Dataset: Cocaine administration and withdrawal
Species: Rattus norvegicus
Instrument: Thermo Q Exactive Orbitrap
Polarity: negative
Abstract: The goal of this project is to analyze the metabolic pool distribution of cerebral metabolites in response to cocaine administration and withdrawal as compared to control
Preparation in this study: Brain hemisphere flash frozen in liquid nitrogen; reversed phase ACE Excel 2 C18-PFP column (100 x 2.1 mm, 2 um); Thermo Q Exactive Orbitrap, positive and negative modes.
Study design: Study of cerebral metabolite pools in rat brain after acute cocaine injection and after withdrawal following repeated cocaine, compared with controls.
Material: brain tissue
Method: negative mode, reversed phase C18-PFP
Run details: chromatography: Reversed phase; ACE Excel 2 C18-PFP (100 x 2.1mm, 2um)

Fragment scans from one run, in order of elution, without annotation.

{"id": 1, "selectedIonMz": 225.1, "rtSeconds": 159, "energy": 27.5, "MZ": [82.9, 207.1, 143.0, 81.0, 209.0, 125.0, 192.1], "int": [1000, 535, 244, 160, 119, 80, 32]}

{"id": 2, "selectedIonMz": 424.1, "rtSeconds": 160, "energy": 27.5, "MZ": [407.0, 406.0, 379.1, 408.1], "int": [1000, 257, 91, 30]}

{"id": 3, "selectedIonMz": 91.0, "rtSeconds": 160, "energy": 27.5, "MZ": [91.0, 71.0, 88.9, 59.0], "int": [1000, 76, 41, 33]}

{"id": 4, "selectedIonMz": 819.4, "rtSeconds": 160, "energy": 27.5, "MZ": [801.4, 802.3, 601.5, 730.3, 775.5, 731.4, 757.5, 602.4, 760.0, 619.4], "int": [1000, 422, 174, 126, 119, 58, 50, 49, 49, 31]}

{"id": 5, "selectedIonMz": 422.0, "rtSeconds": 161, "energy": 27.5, "MZ": [405.0, 378.0, 334.2], "int": [1000, 351, 72]}

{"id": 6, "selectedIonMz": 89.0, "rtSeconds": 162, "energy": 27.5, "MZ": [88.9, 88.0], "int": [1000, 88]}

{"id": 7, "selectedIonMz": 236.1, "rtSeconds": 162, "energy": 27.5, "MZ": [88.1, 147.0, 164.1, 192.1, 218.2, 148.0, 220.2, 175.1], "int": [1000, 807, 376, 298, 57, 44, 32, 31]}

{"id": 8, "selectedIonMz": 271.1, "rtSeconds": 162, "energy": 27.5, "MZ": [131.0, 196.1, 227.1, 197.0, 209.1, 113.0, 253.3, 243.1, 228.2, 210.2], "int": [1000, 546, 316, 162, 154, 128, 99, 53, 34, 31]}

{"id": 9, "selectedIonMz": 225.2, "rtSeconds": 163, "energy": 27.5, "MZ": [83.0, 207.2, 143.1, 81.0, 208.2, 125.1, 181.1, 192.2, 206.0, 180.1], "int": [1000, 524, 201, 170, 89, 80, 58, 51, 44, 42]}

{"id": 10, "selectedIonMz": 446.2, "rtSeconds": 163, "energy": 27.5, "MZ": [366.1, 367.1, 364.2, 334.2], "int": [1000, 176, 152, 80]}

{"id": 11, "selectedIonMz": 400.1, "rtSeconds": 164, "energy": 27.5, "MZ": [383.0, 192.1, 207.0, 190.0], "int": [1000, 386, 178, 79]}

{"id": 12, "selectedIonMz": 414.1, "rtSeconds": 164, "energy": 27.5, "MZ": [355.1, 338.0, 396.2, 397.1, 282.0], "int": [1000, 332, 49, 36, 34]}
